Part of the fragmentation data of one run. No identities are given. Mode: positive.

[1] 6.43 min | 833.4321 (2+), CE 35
# m/z,intensidad
136.0752,6
173.0914,4
182.0808,9
193.0966,3
239.1024,7
259.1034,3
296.1236,3
360.2127,5
408.7394,4
437.2496,5
440.1765,9
451.2468,3
460.2522,3
508.7789,3
622.3655,7
654.3555,6
657.3631,3
714.3834,3
733.3921,22
733.8924,8
742.8963,5
747.3663,8
794.4496,9
804.4348,11
822.4447,18
824.4265,5
824.9300,3
833.4316,100
844.4172,20
845.4208,4
919.4972,4
998.6124,3
1012.5074,4
1168.6075,3
1198.6927,5
1226.6833,5

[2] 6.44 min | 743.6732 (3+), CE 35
# m/z,intensidad
120.0800,10
183.1483,3
240.1335,7
337.1491,3
497.1981,4
578.3032,7
578.8055,4
651.8379,3
654.6296,7
654.9633,7
680.3486,18
680.8499,13
681.3507,5
736.3649,4
737.6683,12
737.9993,19
738.3318,13
738.6654,4
743.6714,100
745.3712,15
745.8721,4
800.3864,6
800.8882,4
809.3929,8
809.8935,11
810.3950,4
857.9019,3
858.3989,3
866.4125,13
866.9115,18
867.4097,10
923.9263,6
924.4241,10
924.9243,7
981.4422,5
981.9410,3

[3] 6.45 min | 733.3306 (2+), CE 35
# m/z,intensidad
120.0803,15
130.0494,5
159.0760,4
175.0709,7
175.1186,12
185.0554,18
187.0710,13
203.0659,4
242.0767,18
244.0921,4
341.1091,4
388.2297,5
389.1295,10
445.2509,31
446.2529,5
561.1776,6
574.2932,22
575.2972,5
632.3003,12
632.8029,7
645.3301,55
646.3334,12
690.2355,4
708.2458,7
724.3248,15
724.8269,10
733.3300,100
758.4138,32
759.4160,10
821.3297,12
892.3651,5
905.4817,21
906.4840,10
1020.5094,8
1077.5288,21
1078.5311,9

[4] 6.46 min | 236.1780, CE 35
# m/z,intensidad
58.0648,5
86.0961,100
87.0994,51

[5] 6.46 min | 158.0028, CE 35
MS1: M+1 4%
# m/z,intensidad
60.9862,23
75.9351,7
78.9967,100
80.9447,4
97.0072,86
106.9916,52
125.0021,24

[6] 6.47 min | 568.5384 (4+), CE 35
# m/z,intensidad
110.0711,28
127.0864,12
155.0813,15
213.0866,14
227.1139,9
244.1404,7
263.1387,41
310.1396,8
314.2003,14
488.2292,19
488.5636,22
488.8983,8
514.3090,7
539.5875,91
539.9218,100
540.2559,54
540.5900,11
542.3037,47
543.3064,14
627.3926,41
628.3955,16
655.3875,96
656.3903,34
683.3133,16
683.8148,16
731.8399,17
732.3408,20
732.8430,8
760.3499,13
760.8519,14
808.8764,29
809.3773,34
809.4618,19
809.8792,19
810.4638,9
1054.4720,8

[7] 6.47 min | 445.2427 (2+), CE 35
# m/z,intensidad
84.0806,6
86.0963,16
120.0806,7
129.1020,8
130.0861,6
141.1021,5
147.1126,9
155.0812,9
201.1231,100
202.1264,4
229.1182,61
269.1240,8
270.1082,14
294.1810,11
328.1865,14
338.0915,4
384.0784,5
389.1816,6
562.2971,32
563.2831,35
662.3513,5

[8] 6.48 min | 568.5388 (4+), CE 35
# m/z,intensidad
110.0710,31
127.0864,16
155.0813,14
178.2888,14
213.0867,15
227.1139,10
244.1404,10
263.1388,47
314.2004,17
488.2295,24
488.5636,25
488.8980,14
539.5875,96
539.9219,99
540.2561,59
540.5903,29
542.3040,51
543.3070,15
577.2745,10
627.3928,44
628.3957,18
655.3879,100
656.3904,40
683.3138,20
683.8151,17
731.8401,19
732.3411,17
732.8432,10
760.3506,13
760.8519,15
808.8774,32
809.3780,30
809.4620,20
809.8800,18
810.4637,11
1054.4713,10

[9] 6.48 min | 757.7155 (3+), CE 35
# m/z,intensidad
110.0708,14
209.1024,3
213.0862,3
227.1133,3
244.1401,3
263.1383,20
310.1390,6
350.1449,3
464.2143,5
492.2206,3
527.7382,3
542.3038,5
577.2748,4
577.7761,4
627.3920,11
628.3955,3
655.3876,12
656.3912,5
757.7139,100
781.4663,5
792.3416,4
808.8759,2
809.4614,13
810.4641,6
819.4242,3
854.9375,3
855.4415,3
1004.9983,3
1005.5033,4
1054.4729,5
1055.4755,3
1118.5934,14
1119.5953,10
1120.6008,3
1217.6661,3
1218.6678,2

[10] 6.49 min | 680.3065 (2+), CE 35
# m/z,intensidad
102.0546,4
120.0805,39
129.1019,6
147.1126,6
181.0605,12
199.0709,12
204.1339,14
217.0816,62
218.0847,4
245.0765,100
246.0796,6
263.1021,7
267.1488,6
270.1080,8
298.1035,5
305.1817,15
316.1136,61
317.1161,5
346.1389,4
387.1504,37
388.1535,5
392.2135,18
463.2502,7
506.2234,5
534.2183,18
558.2706,7
564.2977,13
671.3002,5
680.3078,21
826.3922,54
827.3951,18
973.4589,41
974.4624,16
1044.4961,14
1045.4980,9
1115.5339,6

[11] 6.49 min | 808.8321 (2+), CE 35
# m/z,intensidad
120.0806,4
127.0500,2
158.0923,2
175.1189,5
187.0714,2
238.0823,3
242.0772,3
243.1452,2
256.0927,7
313.1145,3
354.0694,2
371.1194,2
388.2301,2
428.1411,3
442.1568,3
445.2517,13
540.1334,2
574.2941,9
614.2050,2
645.3312,19
646.3338,2
666.8127,2
712.1820,2
758.4149,11
759.8441,17
760.3453,5
761.2728,3
799.8278,4
808.8325,100
874.3571,3
905.4823,10
906.4860,2
972.3332,2
1020.5096,3
1077.5306,12
1078.5330,2

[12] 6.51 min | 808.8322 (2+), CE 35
# m/z,intensidad
120.0804,22
127.0498,11
158.0919,10
175.1186,34
187.0709,15
238.0818,21
242.0767,15
256.0922,40
284.0870,10
313.1140,19
428.1404,17
442.1561,17
445.2509,70
446.2533,30
540.1324,12
574.2931,45
575.2948,23
645.3302,75
646.3329,56
667.3133,13
758.4136,40
759.4167,40
760.3444,100
760.8453,51
761.2708,11
800.3280,23
800.8302,10
810.3351,34
875.3591,11
905.4806,32
906.4841,53
907.4846,10
1021.5102,15
1077.5310,19
1078.5319,57
1079.5345,15

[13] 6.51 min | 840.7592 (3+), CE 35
# m/z,intensidad
129.1022,29
136.0756,28
157.1335,71
185.1286,30
212.1030,23
237.1236,19
242.1502,18
313.1874,77
426.2718,24
527.3193,27
773.3835,18
773.7170,26
779.3870,62
779.7211,83
780.0552,45
834.7579,25
835.0906,47
835.4240,40
840.7603,100
858.9272,55
859.4288,45
915.9489,43
916.4503,43
997.4806,70
997.9821,73
998.4827,32
1048.0042,74
1048.5051,84
1049.0062,40
1073.5654,46
1074.5679,22
1104.5459,58
1105.0476,76
1105.5483,37
1168.5751,19
1169.0768,24

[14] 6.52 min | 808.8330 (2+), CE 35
# m/z,intensidad
120.0804,11
141.0651,6
159.0757,7
175.1180,12
178.2879,51
187.0709,7
228.0977,7
238.0817,9
256.0919,15
257.0965,8
284.0876,7
303.9250,6
442.1541,7
445.2502,26
446.2541,17
447.2555,7
505.7971,6
574.2929,13
575.2977,12
645.3298,29
646.3326,20
647.3335,10
758.4116,8
759.4141,20
760.4185,17
760.8463,45
761.3452,18
800.8292,19
810.3352,100
810.8344,13
812.7148,8
905.4800,13
906.4854,17
907.4878,22
1078.5350,15
1079.5337,25

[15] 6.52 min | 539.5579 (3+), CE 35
# m/z,intensidad
102.0546,15
120.0803,38
158.0920,9
173.0916,9
175.1186,19
178.2901,9
201.0865,16
243.1447,6
256.0920,11
313.1136,6
323.1684,8
331.2085,9
388.2295,18
428.1407,9
445.2509,100
446.2534,17
486.6704,17
487.1718,7
522.1888,12
522.6911,8
556.2823,8
574.2932,75
575.2960,17
596.1932,9
614.2031,11
645.3303,84
646.3330,23
712.1801,16
743.2631,7
761.2715,51
762.2752,19
859.2487,24
874.3552,18
875.3592,8
945.3918,8
972.3322,14

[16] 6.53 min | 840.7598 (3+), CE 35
# m/z,intensidad
129.1017,32
136.0752,29
157.1330,76
185.1279,30
212.1022,26
237.1228,19
242.1492,18
313.1866,70
426.2707,19
527.3165,19
774.0488,30
780.0524,90
780.3861,35
780.7219,22
835.4223,40
835.7541,28
859.4266,40
859.9273,58
860.4301,22
916.4490,22
916.9487,44
997.9786,33
998.4802,86
998.9807,36
1048.5031,34
1049.0037,100
1049.5052,45
1050.0061,22
1073.5602,19
1074.5665,30
1075.5647,19
1105.0455,19
1105.5452,86
1106.0459,35
1169.5721,34
1170.0775,17

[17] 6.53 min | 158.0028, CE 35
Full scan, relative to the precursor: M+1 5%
# m/z,intensidad
60.9862,24
63.0018,5
75.9351,8
78.9967,100
80.9447,6
97.0072,87
106.9915,54
125.0021,22

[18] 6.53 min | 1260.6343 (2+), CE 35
# m/z,intensidad
129.1017,3
136.0752,3
140.0690,3
140.1246,4
140.1315,2
140.1803,3
147.1123,2
149.6045,2
149.6146,3
149.6248,2
157.1330,6
185.1280,3
197.1278,2
212.1023,5
213.0863,2
214.1545,2
225.1230,2
237.1228,2
242.1495,3
260.1960,2
313.1866,10
325.1864,3
342.1290,2
343.1428,3
361.2438,2
426.2708,2
429.1602,2
431.2284,2
503.3174,3
509.3077,2
527.3193,2
618.3442,2
1073.5649,8
1074.5656,3
1260.6354,100
1262.1356,2

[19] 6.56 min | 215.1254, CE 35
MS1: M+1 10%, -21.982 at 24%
# m/z,intensidad
43.0177,18
55.0178,9
55.0540,15
67.0540,11
72.0806,13
72.9256,8
75.0258,15
81.0697,22
93.0365,11
93.0572,16
95.0853,17
97.0647,11
116.0706,10
127.8337,9
144.9359,8
176.9522,9
215.1248,100

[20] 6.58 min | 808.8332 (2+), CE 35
# m/z,intensidad
120.0805,3
175.1185,5
178.2827,2
178.2924,5
187.0711,2
238.0817,2
242.0771,3
256.0926,7
295.1031,2
313.1143,3
331.2075,2
354.0696,2
410.1306,2
424.1462,2
428.1408,4
442.1553,3
445.2512,14
540.1321,3
574.2930,9
645.3298,19
646.3329,2
666.8125,3
712.1791,2
758.4130,10
759.8429,18
760.3452,4
761.2708,2
799.8276,6
808.8314,100
874.3574,3
905.4812,12
906.4857,2
1020.5048,4
1077.5293,13
1078.5337,3
1206.5714,2

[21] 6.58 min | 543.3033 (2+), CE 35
# m/z,intensidad
84.0806,3
120.0806,4
129.1021,4
130.0861,2
147.1127,4
155.0813,4
169.1333,5
185.0920,7
197.1283,4
201.1231,3
213.0868,28
214.0901,2
229.1183,2
234.1237,2
269.1242,12
294.1812,4
312.1555,4
326.1710,16
327.1741,2
388.1975,6
397.2443,5
408.2241,2
416.1927,4
425.2395,7
465.2451,3
493.7686,23
494.2701,11
524.3071,4
543.3028,100
545.2722,3
562.2974,42
563.3004,9
661.3660,6
774.4498,2
889.4750,4

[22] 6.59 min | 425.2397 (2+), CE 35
# m/z,intensidad
84.0805,7
86.0961,8
120.0804,17
127.0861,9
129.1018,9
130.0858,8
142.0859,11
147.1124,11
169.0966,4
178.2835,5
178.2935,4
185.1645,8
187.1073,100
188.1107,6
213.1593,9
215.1021,24
233.1645,5
249.1228,4
258.1443,11
276.1548,9
423.2234,13
536.3069,11
635.3751,18
636.3779,5

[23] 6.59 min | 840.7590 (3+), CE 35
# m/z,intensidad
129.1017,29
136.0752,28
157.1330,82
185.1279,26
212.1022,28
237.1226,26
313.1866,82
426.2712,27
527.3171,29
773.7159,28
779.3854,58
779.7186,100
780.0536,49
834.7555,29
835.0894,58
835.4203,42
840.7584,72
858.9251,69
859.4265,53
859.9273,22
915.9471,53
916.4467,33
916.9509,20
997.4769,91
997.9805,83
998.4799,38
1048.0027,83
1048.5026,97
1049.0040,49
1073.5637,51
1074.5640,31
1104.5439,76
1105.0449,77
1105.5460,37
1169.0758,24
1169.5758,20

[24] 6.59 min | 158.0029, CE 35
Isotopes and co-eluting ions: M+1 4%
# m/z,intensidad
60.9861,22
63.0018,6
75.9351,10
78.9967,100
80.9447,4
97.0072,94
106.9915,52
125.0021,24

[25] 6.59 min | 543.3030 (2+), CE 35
# m/z,intensidad
84.0807,13
120.0806,18
129.1021,16
147.1127,14
155.0814,18
169.1335,17
185.0921,30
197.1283,11
201.1233,12
213.0869,84
214.0901,23
269.1242,39
270.1281,15
294.1814,10
312.1558,16
326.1711,42
327.1738,21
388.1974,12
389.2010,9
397.2444,14
398.2469,9
416.1927,10
425.2389,20
426.2426,12
493.7687,9
494.2699,98
494.7713,42
525.3105,12
544.8063,53
562.2973,82
563.3003,100
564.3029,20
661.3657,10
662.3694,19
775.4509,10
890.4774,14

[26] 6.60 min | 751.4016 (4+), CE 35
# m/z,intensidad
129.1017,26
136.0752,27
147.1124,7
197.1281,8
212.1024,10
213.0863,9
214.1545,11
224.1389,8
242.1494,9
342.1286,9
343.1426,7
572.9531,22
573.2869,14
573.6214,9
610.9688,9
643.8757,8
742.8883,8
743.1393,18
743.3901,13
746.8987,49
747.1484,100
747.3982,76
747.6481,61
747.8998,26
751.4006,51
858.9254,56
859.4269,47
859.9277,24
915.9467,24
916.4486,15
916.9495,9
997.4783,11
997.9811,10
1048.0004,7
1073.5626,22
1074.5649,10

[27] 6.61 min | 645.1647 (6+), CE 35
# m/z,intensidad
129.1020,20
149.6079,19
149.6182,20
216.0975,35
434.2028,100
637.5162,36
637.7166,46
637.9163,19
638.1188,15
642.4928,13
642.6611,15
642.8284,14
645.1640,38
672.0019,17
672.3368,23
684.4019,19
716.0156,25
716.3500,26
716.6829,13
731.1754,16
731.3782,34
731.5778,28
731.7781,13
772.3798,19
772.6306,43
772.8813,25
773.1320,16
788.0421,15
796.3912,32
796.6436,59
796.8938,87
797.1431,41
797.3933,20
849.4156,17
849.7475,20
850.0797,13

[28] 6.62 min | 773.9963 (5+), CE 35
# m/z,intensidad
129.1017,18
159.0911,14
175.1186,7
178.2904,25
216.0972,31
329.1815,7
638.3278,8
684.4030,15
715.6824,22
716.0165,27
716.3521,24
773.9954,100
787.7095,7
788.0410,10
788.3750,9
796.1434,7
796.3930,11
796.6436,22
796.8947,29
797.1434,14
825.4013,12
825.7358,10
826.0675,11
826.4039,7
843.4297,9
849.0818,20
849.4147,42
849.7484,28
850.0837,11
850.4167,7
892.1116,7
892.4453,9
892.7791,7
1061.5206,9
1061.8540,18
1062.1902,15

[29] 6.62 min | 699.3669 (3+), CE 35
# m/z,intensidad
129.1019,8
130.0495,7
147.0760,17
149.5940,6
149.6034,11
149.6138,17
149.6236,12
149.6336,6
159.0914,5
181.0609,4
216.0976,22
227.1027,9
244.1290,100
245.1325,13
329.1823,5
457.2401,5
684.4048,24
685.4067,6
699.3666,10
753.9284,6
861.4644,7
861.9702,7
918.4801,5
926.9867,35
927.4872,55
927.9893,46
928.4907,9
1038.5166,4
1039.5253,4
1169.5703,11
1170.5737,8

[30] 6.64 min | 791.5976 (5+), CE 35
# m/z,intensidad
110.0710,25
149.6110,7
263.1386,37
310.1395,7
527.7404,9
528.2427,6
577.2742,12
577.7755,8
771.0807,10
771.4151,6
780.4114,8
791.5981,100
813.6639,5
831.1732,8
831.4322,21
831.6749,5
831.7692,26
832.1036,16
848.9317,10
849.1827,12
917.2136,10
924.2113,7
934.4788,41
934.8133,88
935.1472,63
935.4814,24
935.8135,6
967.5026,6
967.8365,17
968.1710,13
968.5036,5
1038.1932,8
1038.5287,17
1038.8638,12
1039.1980,7
1147.6008,8

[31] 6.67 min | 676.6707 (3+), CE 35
# m/z,intensidad
110.0708,31
127.0861,11
155.0810,13
178.2843,12
196.1442,12
197.1278,18
213.0865,9
214.1541,22
225.1230,13
242.1493,30
263.1382,43
281.1599,11
299.1710,18
310.1389,12
367.2335,10
384.2592,10
394.2447,11
412.2538,17
413.2586,8
539.5875,9
539.9209,16
540.2547,8
577.7760,9
670.6653,25
670.9998,54
671.3337,36
671.6663,8
676.6688,39
731.8366,10
732.3416,12
808.8765,86
809.3784,100
809.8785,44
894.4297,15
894.9323,9
1054.4711,10

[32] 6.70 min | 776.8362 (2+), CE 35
# m/z,intensidad
120.0805,45
158.0921,15
175.1187,45
214.1182,10
230.0769,13
240.1341,26
246.1557,36
268.1282,10
333.1876,100
337.1501,18
382.1717,24
480.2557,88
481.2585,13
497.1982,42
611.2408,13
627.3240,24
643.2739,15
684.3448,95
685.3475,18
740.2830,52
759.3167,14
767.8298,26
768.3241,39
768.8239,11
795.3763,16
813.3867,68
814.3903,12
852.2977,9
869.3237,12
909.3207,10
924.4173,18
926.3452,14
942.4286,32
1056.4711,33
1073.4137,17
1171.4939,17

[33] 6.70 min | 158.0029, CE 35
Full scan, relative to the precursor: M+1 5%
# m/z,intensidad
56.9645,5
60.9862,19
75.9351,9
78.9967,100
97.0072,92
106.9916,59
125.0021,25

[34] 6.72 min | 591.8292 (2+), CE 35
# m/z,intensidad
110.0708,6
120.0803,45
129.1018,5
155.0810,16
166.0857,18
169.1330,5
183.1487,8
211.1434,5
213.0863,22
223.1549,14
226.1546,6
246.0755,8
251.1496,15
263.1019,8
269.1237,24
270.1077,23
280.1284,11
290.1862,7
307.2124,20
308.1966,5
325.2228,27
326.1703,23
342.2378,11
389.1813,9
397.2436,7
417.1758,13
425.2388,10
434.2026,100
435.2049,15
509.2886,7
583.3187,7
583.8176,7
591.8284,43
650.3862,13
749.4536,99
750.4567,33

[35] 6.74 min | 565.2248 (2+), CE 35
# m/z,intensidad
87.0549,8
88.0390,6
90.0547,8
120.0804,100
121.0839,4
159.0762,6
177.0865,58
178.2852,23
178.2948,7
185.0559,4
207.1122,7
230.0768,10
235.1073,8
324.1546,4
520.6989,6
521.2029,5
556.2195,5
602.2049,5
788.2873,4
806.2970,6
953.3613,4

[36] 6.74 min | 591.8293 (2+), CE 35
# m/z,intensidad
120.0803,54
121.0839,8
149.5928,12
149.6016,26
149.6113,42
149.6216,35
149.6313,18
149.6401,11
149.6500,8
155.0811,21
166.0858,15
167.0890,7
178.2893,11
213.0861,29
223.1553,13
251.1494,13
263.1019,7
269.1238,26
270.1080,32
280.1286,14
307.2125,13
308.2157,8
325.2227,20
326.1700,23
326.2258,8
327.1729,11
417.1767,15
434.2023,82
435.2051,50
436.2074,9
583.8203,10
650.3893,13
651.3895,15
749.4542,55
750.4564,100
751.4583,28

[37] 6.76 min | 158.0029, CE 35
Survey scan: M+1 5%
# m/z,intensidad
56.9646,5
60.9862,19
75.9351,9
78.9967,100
80.9449,5
97.0073,86
106.9916,52
125.0022,22

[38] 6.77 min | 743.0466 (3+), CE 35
# m/z,intensidad
115.0864,17
129.1021,13
150.0582,23
198.1236,8
216.0978,46
226.1188,40
240.1343,8
242.1500,8
260.1062,11
261.0903,8
278.1165,9
329.1819,15
358.1432,26
375.1696,63
376.1724,12
684.4036,45
685.4067,17
693.3625,8
693.6970,11
694.0311,9
743.0464,9
753.4271,11
753.9277,10
861.4641,15
861.9652,14
926.9843,70
927.4857,100
927.9868,61
928.4874,18
1038.5242,8
1039.5372,29
1040.0410,30
1040.5405,25
1041.0426,8
1169.5635,20
1170.5679,13

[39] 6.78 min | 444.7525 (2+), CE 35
# m/z,intensidad
86.0962,59
87.0550,7
88.0390,21
104.0526,9
141.1019,13
155.1177,23
158.0919,5
175.1189,18
178.2905,20
183.1127,15
200.1391,100
201.1235,4
201.1426,9
215.1394,5
228.1343,25
233.0956,8
261.0905,17
271.1764,8
288.2036,5
374.1745,5
401.2874,10
427.7264,5
444.7529,5
530.3295,17
531.3330,5
661.3713,40
662.3743,12

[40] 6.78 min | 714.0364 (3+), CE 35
# m/z,intensidad
110.0709,13
129.1017,60
136.0752,12
187.1436,19
226.1183,18
240.1340,13
260.1057,37
375.1687,26
602.6797,13
654.0542,12
654.1556,14
654.2569,13
654.3546,12
708.6974,13
725.9274,15
726.3951,30
726.5056,71
726.6166,100
726.7277,81
726.8397,77
726.9507,47
727.0625,24
805.3118,15
817.0674,15
817.1915,33
817.3176,59
817.4432,62
817.5684,35
817.6923,24
817.8171,14
883.4662,25
883.9692,25
884.4675,19
903.0143,19
903.5137,20
996.5248,12

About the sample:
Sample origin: Homo sapiens
Mass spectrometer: Thermo Orbitrap Fusion Lumos Tribrid
Clinical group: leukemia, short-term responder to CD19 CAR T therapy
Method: reversed-phase positive
Time: day 28 after CAR T infusion
Treatment: CD19 CAR T cell therapy
Material: bone marrow serum
Run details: outcome: Short term responders
Data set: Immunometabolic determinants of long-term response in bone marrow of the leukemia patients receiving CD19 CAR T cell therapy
